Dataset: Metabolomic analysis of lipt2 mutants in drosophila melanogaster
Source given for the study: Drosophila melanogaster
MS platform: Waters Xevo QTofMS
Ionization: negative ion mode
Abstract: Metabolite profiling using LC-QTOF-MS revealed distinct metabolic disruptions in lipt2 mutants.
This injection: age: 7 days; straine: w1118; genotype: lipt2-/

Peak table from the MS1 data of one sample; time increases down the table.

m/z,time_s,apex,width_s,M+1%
158.090,690,2.5e1,11,-
99.048,690,1.6e1,5,-
618.923,690,1.1e1,7,-
209.004,690,4.8e0,6,-
110.900,691,1.4e1,4,-
118.932,691,2.4e1,23,-
200.097,691,2.3e1,29,-
117.019,691,1.1e1,5,-
565.932,691,1.1e1,5,-
544.951,691,9.1e0,5,-
193.811,691,7.1e0,5,-
220.052,691,2.0e0,5,-
112.984,692,2.4e1,7,-
581.900,692,1.4e1,6,-
558.896,692,1.0e1,7,-
193.816,692,4.1e0,6,-
120.927,693,1.0e1,12,-
96.963,693,7.1e0,10,-
353.043,693,4.1e0,4,-
184.070,694,1.4e1,4,-
254.972,694,1.2e1,4,-
101.060,694,3.5e0,7,-
73.035,694,3.0e0,4,-
128.076,694,3.0e0,4,-
110.899,695,2.4e1,12,-
74.942,695,8.1e0,10,-
115.040,696,7.1e0,7,-
352.127,696,5.1e0,4,-
87.045,696,1.5e1,33,-
103.043,696,7.1e0,4,-
101.025,696,6.1e0,11,-
202.988,696,5.2e0,6,-
144.750,696,3.0e0,6,-
144.976,697,1.4e1,13,-
188.084,697,5.1e0,8,-
108.904,698,2.9e1,17,-
217.047,698,2.2e1,4,-
104.952,698,6.3e0,8,-
134.887,698,6.1e0,5,-
258.147,698,3.0e0,5,-
142.019,699,2.1e1,20,-
336.968,699,6.1e0,4,-
187.106,699,2.0e0,6,-
350.145,699,1.1e1,5,-
103.038,699,4.1e0,7,-
61.018,699,3.0e0,5,-
169.051,700,1.3e1,8,-
209.014,700,3.0e0,7,-
165.022,701,1.3e1,6,-
172.098,701,7.6e0,6,-
280.138,701,1.3e1,8,-
349.193,701,1.2e1,4,-
154.089,701,7.1e0,14,-
258.761,701,5.1e0,4,-
728.760,701,3.0e0,8,-
202.101,702,1.9e1,6,-
60.018,702,8.2e0,23,-
224.980,702,7.1e0,11,-
74.940,702,7.1e0,5,-
282.133,703,7.1e0,4,-
143.034,703,1.5e1,6,-
124.046,703,3.0e0,6,-
144.979,704,1.7e1,6,-
98.950,704,3.0e0,3,-
115.077,705,9.1e0,6,-
336.962,705,5.1e0,6,-
129.098,705,5.1e0,6,-
73.032,705,4.1e0,6,-
154.053,706,1.8e1,7,-
197.803,706,1.2e1,8,-
191.097,706,1.1e1,8,-
729.392,706,3.0e0,4,-
102.959,707,1.0e1,13,-
173.085,707,8.1e0,5,-
155.003,707,4.1e0,8,-
89.025,708,2.5e1,50,-
159.068,708,7.1e0,7,-
202.987,708,5.1e0,10,-
114.059,709,5.0e0,8,-
256.126,709,3.0e0,5,-
120.931,710,9.1e0,11,-
142.022,711,1.8e1,8,-
111.080,711,1.5e1,8,-
219.055,711,1.1e1,8,-
191.089,711,7.1e0,6,-
230.933,711,2.0e0,6,-
94.922,712,9.1e0,7,-
87.012,712,9.1e0,12,-
195.809,713,1.2e1,10,-
85.033,713,4.1e0,2,-
101.023,713,8.1e0,12,-
100.936,714,1.6e1,13,-
199.811,714,9.1e0,4,-
154.088,714,8.5e0,11,-
276.146,714,3.0e0,6,-
116.927,714,3.0e0,4,-
142.018,715,1.8e1,5,-
280.132,715,1.3e1,9,-
171.075,715,8.0e0,5,-
85.027,715,3.0e0,7,-
